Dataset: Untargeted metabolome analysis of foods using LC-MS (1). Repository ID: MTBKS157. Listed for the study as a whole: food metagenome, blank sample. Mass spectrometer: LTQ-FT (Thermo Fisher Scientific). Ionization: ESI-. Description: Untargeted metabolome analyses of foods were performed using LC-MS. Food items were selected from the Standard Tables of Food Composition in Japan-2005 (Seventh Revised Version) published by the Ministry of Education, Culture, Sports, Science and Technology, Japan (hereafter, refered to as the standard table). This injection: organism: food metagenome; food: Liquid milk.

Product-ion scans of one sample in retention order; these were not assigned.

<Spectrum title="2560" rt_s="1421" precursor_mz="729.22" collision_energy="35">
<masses>684.491 698.027 369.323 686.107 670.501 632.955 614.106</masses>
<heights>100.0 92.8 79.7 66.7 55.9 43.3 32.5</heights>
</Spectrum>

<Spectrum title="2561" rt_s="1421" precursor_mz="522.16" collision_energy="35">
<masses>180.011 391.078 161.157 492.038 161.984 455.521 486.205 476.016 504.778</masses>
<heights>100.0 24.0 17.3 15.7 12.5 9.7 6.8 5.9 5.8</heights>
</Spectrum>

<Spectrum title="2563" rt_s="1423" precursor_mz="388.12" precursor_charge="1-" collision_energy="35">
<masses>341.888 161.981 160.981 178.931 330.032 349.798 273.840 260.160 369.746 281.883 342.847 343.983 351.874 340.867 370.386 300.106 180.046 369.061</masses>
<heights>100.0 75.5 56.4 15.6 8.8 8.2 7.5 5.8 5.7 5.2 5.0 4.1 3.4 2.8 2.8 2.8 2.5 2.0</heights>
</Spectrum>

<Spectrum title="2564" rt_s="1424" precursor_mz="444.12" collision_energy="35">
<masses>357.123 426.076</masses>
<heights>100.0 5.2</heights>
</Spectrum>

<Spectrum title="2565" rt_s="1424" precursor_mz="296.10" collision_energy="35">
<masses>164.019 260.018</masses>
<heights>100.0 3.1</heights>
</Spectrum>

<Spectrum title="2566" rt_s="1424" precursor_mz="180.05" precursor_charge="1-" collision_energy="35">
<masses>162.929 135.039 137.013 164.967</masses>
<heights>100.0 19.5 12.5 7.7</heights>
</Spectrum>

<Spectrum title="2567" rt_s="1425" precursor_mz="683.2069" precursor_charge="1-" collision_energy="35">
<masses>665.326 595.054 621.339 603.327 587.494 579.269 647.544 341.326 494.450 585.338 543.432</masses>
<heights>100.0 35.8 33.5 31.6 16.4 7.1 2.9 2.7 2.4 2.2 2.1</heights>
</Spectrum>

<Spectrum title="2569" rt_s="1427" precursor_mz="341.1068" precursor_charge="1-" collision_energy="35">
<masses>295.032 160.989 305.156 322.864 297.012 251.316 279.100 297.812 236.854 314.978</masses>
<heights>100.0 63.5 56.5 30.7 26.6 19.1 9.8 7.9 7.2 5.2</heights>
</Spectrum>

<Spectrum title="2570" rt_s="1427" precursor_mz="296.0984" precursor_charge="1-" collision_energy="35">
<masses>164.039</masses>
<heights>100.0</heights>
</Spectrum>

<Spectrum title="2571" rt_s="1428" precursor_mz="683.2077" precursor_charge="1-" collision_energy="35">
<masses>665.331 621.326 595.224 603.283 647.356 585.633 590.807 664.569 512.000 464.232 521.880 308.241 615.722 543.512 636.403</masses>
<heights>100.0 32.9 26.6 22.2 10.1 8.8 7.7 6.1 5.5 4.7 4.0 3.4 3.4 2.7 2.6</heights>
</Spectrum>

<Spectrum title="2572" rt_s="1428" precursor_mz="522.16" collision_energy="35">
<masses>179.918 483.146 476.016 262.800 505.342 401.018 504.443</masses>
<heights>100.0 89.2 48.6 23.5 18.2 12.2 10.9</heights>
</Spectrum>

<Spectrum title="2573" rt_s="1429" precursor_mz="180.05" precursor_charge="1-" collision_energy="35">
<masses>162.981 137.000 134.992 165.052 144.190</masses>
<heights>100.0 18.5 17.4 3.5 2.2</heights>
</Spectrum>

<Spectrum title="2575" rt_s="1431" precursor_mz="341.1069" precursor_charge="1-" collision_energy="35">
<masses>294.943 253.133 323.046 305.178 227.001 249.086 161.081 323.880 297.065 255.256 278.937 292.079</masses>
<heights>100.0 30.9 26.3 25.9 23.2 20.3 11.7 6.6 6.4 6.4 6.0 4.2</heights>
</Spectrum>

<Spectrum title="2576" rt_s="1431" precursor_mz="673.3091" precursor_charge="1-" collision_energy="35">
<masses>656.478 544.373 655.422 631.463 397.298 638.488 499.333 527.366 415.167 257.115 353.283 526.405 241.128 593.942 370.092 620.644 517.332</masses>
<heights>100.0 59.2 38.6 19.1 18.8 18.8 16.5 14.8 10.9 10.4 8.0 6.4 6.0 5.1 3.7 3.1 2.3</heights>
</Spectrum>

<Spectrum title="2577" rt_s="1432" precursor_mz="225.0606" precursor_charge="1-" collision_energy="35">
<masses>178.945 207.053</masses>
<heights>100.0 13.6</heights>
</Spectrum>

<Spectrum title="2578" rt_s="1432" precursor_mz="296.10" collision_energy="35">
<masses>164.022 250.142 205.234</masses>
<heights>100.0 3.7 2.0</heights>
</Spectrum>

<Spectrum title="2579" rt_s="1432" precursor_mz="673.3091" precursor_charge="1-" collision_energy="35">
<masses>656.401 657.401 544.461 545.348 655.534 527.371 397.295 499.236 500.291 398.364 632.379 639.253 631.388 257.076 415.314 638.373 588.597 370.656 268.205 526.518 502.509 620.197 652.844 416.404 637.399 528.492</masses>
<heights>100.0 61.5 38.4 30.6 26.9 22.5 19.2 14.0 12.5 11.0 9.9 7.7 6.5 5.3 5.3 4.7 3.7 3.6 3.5 2.8 2.7 2.7 2.6 2.5 2.5 2.4</heights>
</Spectrum>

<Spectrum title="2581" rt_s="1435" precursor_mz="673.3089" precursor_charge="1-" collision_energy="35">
<masses>656.488 544.360 655.491 397.302 631.353 499.224 527.302 638.428 415.226 526.286 370.284 509.414 353.377 241.143 517.272</masses>
<heights>100.0 50.9 33.2 20.4 19.2 15.9 13.7 13.7 9.9 5.9 5.6 3.5 3.1 2.7 2.7</heights>
</Spectrum>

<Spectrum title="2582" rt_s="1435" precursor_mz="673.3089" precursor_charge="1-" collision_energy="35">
<masses>656.341 657.484 544.451 545.312 655.415 632.269 499.447 527.426 398.315 415.373 639.388 397.423 526.274 631.064 638.357 370.264 257.237 500.354 613.419 241.204 388.289 353.036 528.451 265.173 380.184 543.821 371.369 507.969</masses>
<heights>100.0 86.5 51.3 33.3 27.4 24.5 18.9 17.3 15.6 12.5 12.5 12.3 9.4 8.4 8.3 7.5 6.9 6.4 6.0 5.7 4.9 4.8 4.4 4.1 3.6 2.9 2.7 2.5</heights>
</Spectrum>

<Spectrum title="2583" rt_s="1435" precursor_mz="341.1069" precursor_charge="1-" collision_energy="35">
<masses>295.090 296.819 160.922 312.959 298.161 241.047 112.919 323.027 279.984 227.046 278.993 323.923 100.932 254.777 245.209</masses>
<heights>100.0 71.6 52.9 45.9 33.8 31.6 29.6 25.3 20.9 16.5 15.8 14.3 12.4 11.0 8.4</heights>
</Spectrum>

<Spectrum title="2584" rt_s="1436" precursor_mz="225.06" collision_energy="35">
<masses>178.990 207.042 180.933</masses>
<heights>100.0 11.9 3.7</heights>
</Spectrum>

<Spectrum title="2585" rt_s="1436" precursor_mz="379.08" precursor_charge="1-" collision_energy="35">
<masses>161.044 333.268 360.971 143.048 369.872 336.132 179.048 359.004 342.804 274.995 288.996 274.085 341.142 262.293 285.191 263.024 143.925 287.009 163.135 118.933 292.980 179.978 319.030</masses>
<heights>100.0 66.0 49.9 44.5 35.2 31.8 24.8 23.1 21.2 18.3 18.0 15.0 14.1 12.3 11.4 9.7 8.7 8.5 7.9 7.4 6.5 5.9 5.8</heights>
</Spectrum>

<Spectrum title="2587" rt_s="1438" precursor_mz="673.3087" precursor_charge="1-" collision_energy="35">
<masses>656.368 544.367 655.386 397.235 499.292 638.280 527.389 631.467 526.607 415.405 353.303 613.219 502.209 241.236 380.371 257.017 509.409</masses>
<heights>100.0 54.1 24.2 16.7 13.8 13.2 11.9 10.6 7.0 5.6 4.9 3.9 3.6 3.2 2.5 2.3 2.1</heights>
</Spectrum>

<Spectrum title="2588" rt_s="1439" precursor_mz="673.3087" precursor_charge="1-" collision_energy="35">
<masses>656.449 657.389 544.403 545.336 655.380 499.314 638.515 500.286 639.434 398.357 527.294 397.326 416.377 528.417 526.383 632.498 631.272 415.391 257.134 509.501 265.124 369.965 634.975 637.282 502.580 517.054</masses>
<heights>100.0 86.5 42.5 36.5 17.5 15.2 13.7 13.6 12.2 10.1 10.0 8.7 8.0 7.8 7.0 6.4 5.6 4.0 3.0 2.9 2.7 2.6 2.5 2.2 2.2 2.0</heights>
</Spectrum>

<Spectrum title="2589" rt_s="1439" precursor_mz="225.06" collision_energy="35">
<masses>179.064 206.972</masses>
<heights>100.0 8.6</heights>
</Spectrum>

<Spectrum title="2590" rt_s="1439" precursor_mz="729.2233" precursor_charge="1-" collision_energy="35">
<masses>686.456 711.292 600.322 555.349 540.053 687.301 633.241 676.193 554.124 582.370 599.298 315.081 550.839 682.416</masses>
<heights>100.0 53.8 35.8 28.8 25.6 14.3 8.0 7.5 6.6 6.1 5.1 4.6 4.2 4.2</heights>
</Spectrum>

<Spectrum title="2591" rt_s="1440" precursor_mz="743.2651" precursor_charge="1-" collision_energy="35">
<masses>511.284 290.130 332.284 613.274 410.286 725.417 553.359 696.303 595.369 683.412 655.775 575.088 651.199 493.456 659.803</masses>
<heights>100.0 16.7 16.4 13.1 11.8 10.2 6.7 5.9 5.4 5.1 4.8 3.5 3.5 3.5 3.2</heights>
</Spectrum>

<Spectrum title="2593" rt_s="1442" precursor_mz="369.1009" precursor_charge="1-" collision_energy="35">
<masses>323.211</masses>
<heights>100.0</heights>
</Spectrum>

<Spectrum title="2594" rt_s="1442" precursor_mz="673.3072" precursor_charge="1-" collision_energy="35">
<masses>658.325 657.401 545.248 656.760 546.486 398.193 529.351 594.650 527.632 416.437 519.597 632.528 614.640 239.149 501.327 628.739 640.416 437.352 499.524 633.498 259.126 500.172 639.128 371.339 586.676 399.701 242.275</masses>
<heights>100.0 99.3 41.2 35.2 33.2 17.8 12.4 10.8 10.1 10.1 10.0 9.0 6.6 6.5 6.3 5.5 5.3 4.9 4.8 4.2 3.7 3.5 3.3 3.2 3.2 3.1 2.6</heights>
</Spectrum>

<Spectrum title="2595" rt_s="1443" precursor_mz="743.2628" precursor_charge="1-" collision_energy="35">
<masses>289.936 493.483 409.974 510.878 725.788</masses>
<heights>100.0 84.2 35.3 31.3 28.9</heights>
</Spectrum>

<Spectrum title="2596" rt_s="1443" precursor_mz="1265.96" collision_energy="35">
<masses>1105.983</masses>
<heights>100.0</heights>
</Spectrum>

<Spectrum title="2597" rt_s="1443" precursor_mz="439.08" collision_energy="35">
<masses>393.225 379.032 353.217 420.755 365.410 392.222 393.869 349.260 402.687 394.984 354.803 161.169</masses>
<heights>100.0 42.2 19.1 19.0 15.6 15.6 10.5 10.5 7.9 4.5 3.6 3.2</heights>
</Spectrum>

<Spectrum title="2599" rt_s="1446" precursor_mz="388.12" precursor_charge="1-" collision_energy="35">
<masses>342.050 160.904 161.938 341.142 179.997 253.194 178.843 352.079 285.846 189.103 282.048 323.706 314.091 343.173 372.814</masses>
<heights>100.0 40.2 18.9 17.4 13.8 9.6 4.7 4.0 3.5 3.3 3.1 2.9 2.7 2.5 2.3</heights>
</Spectrum>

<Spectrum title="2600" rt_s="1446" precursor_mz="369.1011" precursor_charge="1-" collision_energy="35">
<masses>323.191 350.949 284.310</masses>
<heights>100.0 3.3 2.7</heights>
</Spectrum>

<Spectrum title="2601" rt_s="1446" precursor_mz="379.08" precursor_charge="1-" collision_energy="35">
<masses>333.222 179.036 160.978 360.871 340.956 365.240 335.216 263.100 282.921 163.036 288.874 142.950 349.264 359.120 144.160</masses>
<heights>100.0 47.8 47.2 26.3 21.2 13.8 11.1 9.7 8.2 7.6 6.3 5.5 5.0 4.4 4.0</heights>
</Spectrum>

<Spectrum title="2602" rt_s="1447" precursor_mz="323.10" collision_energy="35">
<masses>277.086 305.089 113.022 233.122 143.113 161.065 255.055 235.111 179.040 288.136 279.262 295.277 231.004 125.053 286.800 291.062 103.032 244.856 108.936 101.001 203.134</masses>
<heights>100.0 68.6 63.2 31.1 29.3 22.9 22.8 20.2 18.6 11.1 10.7 9.8 8.0 7.1 6.7 6.5 5.8 4.9 4.5 4.2 4.1</heights>
</Spectrum>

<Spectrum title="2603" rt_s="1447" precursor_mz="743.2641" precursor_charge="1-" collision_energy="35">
<masses>511.183 613.283 410.317 595.414 676.595 655.384 290.053 725.005 561.064 493.158 725.856 611.120 727.414 638.246 553.361</masses>
<heights>100.0 54.9 50.4 22.9 19.1 17.1 16.6 14.3 14.0 13.3 7.1 4.6 4.3 4.1 3.7</heights>
</Spectrum>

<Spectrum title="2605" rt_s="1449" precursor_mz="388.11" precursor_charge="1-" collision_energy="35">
<masses>342.099 161.071 341.374 372.720 162.146 304.098 370.142 178.977 300.032 327.816 282.087 371.098 264.182 144.133 179.972 350.079 323.387 324.261 241.815</masses>
<heights>100.0 43.6 20.0 15.6 14.5 12.0 10.8 10.2 8.5 6.8 5.9 5.8 4.5 4.3 4.2 3.3 2.8 2.5 2.1</heights>
</Spectrum>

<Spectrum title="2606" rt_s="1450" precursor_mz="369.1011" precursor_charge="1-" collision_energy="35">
<masses>323.173 350.770</masses>
<heights>100.0 4.8</heights>
</Spectrum>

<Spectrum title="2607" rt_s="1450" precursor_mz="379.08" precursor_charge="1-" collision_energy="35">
<masses>332.943 161.007 361.199 342.157 360.398 167.103 179.052 288.904 290.897 142.976 244.996 349.347 331.167</masses>
<heights>100.0 91.0 53.5 26.0 14.0 13.5 10.5 10.4 10.4 6.4 6.1 4.7 2.9</heights>
</Spectrum>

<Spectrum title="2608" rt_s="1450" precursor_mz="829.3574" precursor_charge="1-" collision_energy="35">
<masses>622.734 793.201</masses>
<heights>100.0 54.5</heights>
</Spectrum>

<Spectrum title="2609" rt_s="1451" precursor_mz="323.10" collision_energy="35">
<masses>277.079 231.031 161.076 304.917 142.863 221.124 226.991 279.152 156.946 293.295 295.025 179.052 245.031 235.263 205.067 177.175 264.913 303.003 203.101 239.162 113.084 99.041 198.885 131.093</masses>
<heights>100.0 76.3 71.1 49.6 36.3 28.9 20.7 17.4 14.8 14.6 11.2 11.1 9.4 9.4 9.4 7.4 7.0 6.5 5.6 5.2 5.2 4.3 3.5 3.1</heights>
</Spectrum>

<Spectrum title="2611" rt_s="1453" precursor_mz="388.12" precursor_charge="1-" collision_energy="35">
<masses>342.025 161.070 340.876 162.126 281.898 370.381 180.116 344.254 323.154 263.882 372.958 245.178 309.240 235.901 320.977 349.909 176.176</masses>
<heights>100.0 52.0 16.8 9.0 8.6 8.5 7.3 6.5 5.7 5.2 5.1 4.5 3.1 2.8 2.7 2.3 2.2</heights>
</Spectrum>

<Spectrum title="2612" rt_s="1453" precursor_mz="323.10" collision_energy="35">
<masses>160.936 305.006 277.087 278.939 305.906 225.070 100.997 232.950 127.051 143.100 245.272 309.030 234.953 193.226 303.332 112.933 221.185 203.161 285.066 211.093 227.103 167.102 249.079 262.955</masses>
<heights>100.0 99.1 82.2 60.9 37.0 31.9 31.1 23.8 23.6 22.1 21.7 20.0 16.4 16.3 15.9 15.8 15.7 11.8 11.6 7.1 6.9 5.9 4.9 4.5</heights>
</Spectrum>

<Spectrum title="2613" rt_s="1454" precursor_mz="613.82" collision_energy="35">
<masses>493.350 508.008 327.208 543.370 516.204 539.679 567.874 345.753 271.039 577.157 596.065</masses>
<heights>100.0 74.1 64.5 56.6 37.5 35.6 33.1 27.8 24.7 14.9 14.9</heights>
</Spectrum>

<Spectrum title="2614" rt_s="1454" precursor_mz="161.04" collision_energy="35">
<masses>100.897 82.960 112.860 131.005 142.873 88.896 72.983 87.025 96.956 133.072 116.843 125.015 85.025 128.946 103.093 74.966</masses>
<heights>100.0 35.0 29.4 27.7 16.7 14.4 12.6 9.5 6.0 5.0 4.1 3.8 2.9 2.7 2.5 2.0</heights>
</Spectrum>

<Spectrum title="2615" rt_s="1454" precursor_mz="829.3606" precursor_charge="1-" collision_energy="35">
<masses>811.448 812.290 793.504 483.566 683.792 439.373 781.252 455.820 773.801 544.302 631.663 526.430 665.193 604.982 794.550</masses>
<heights>100.0 18.4 14.7 10.5 8.2 5.6 4.6 4.1 3.6 3.4 3.3 3.3 3.2 2.5 2.5</heights>
</Spectrum>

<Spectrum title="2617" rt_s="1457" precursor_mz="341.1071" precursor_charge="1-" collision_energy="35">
<masses>296.817 178.923 326.996 305.027 225.041 307.203 249.104 160.857 324.022 279.937 297.832 207.009 323.375 226.158 295.260</masses>
<heights>100.0 82.8 70.3 47.6 44.0 42.9 38.0 27.6 21.4 20.0 20.0 17.8 15.6 11.4 11.4</heights>
</Spectrum>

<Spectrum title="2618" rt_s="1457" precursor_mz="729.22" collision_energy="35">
<masses>588.125 720.046 687.411 665.429 636.015 682.629 583.919 686.127 668.994 420.809</masses>
<heights>100.0 92.7 58.3 29.6 29.5 28.5 25.9 21.3 16.2 15.7</heights>
</Spectrum>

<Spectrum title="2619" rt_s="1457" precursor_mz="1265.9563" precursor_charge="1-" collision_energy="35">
<masses>1106.009 1247.795 906.372 707.083</masses>
<heights>100.0 21.9 21.4 8.7</heights>
</Spectrum>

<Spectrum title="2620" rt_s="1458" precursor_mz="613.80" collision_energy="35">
<masses>534.304 571.868 569.120 530.245 528.973 567.914 567.140 382.438 604.744 596.338 519.209 272.096 308.112 522.145</masses>
<heights>100.0 58.3 56.2 46.1 45.1 37.3 35.6 35.3 25.1 22.2 19.4 19.3 13.5 9.3</heights>
</Spectrum>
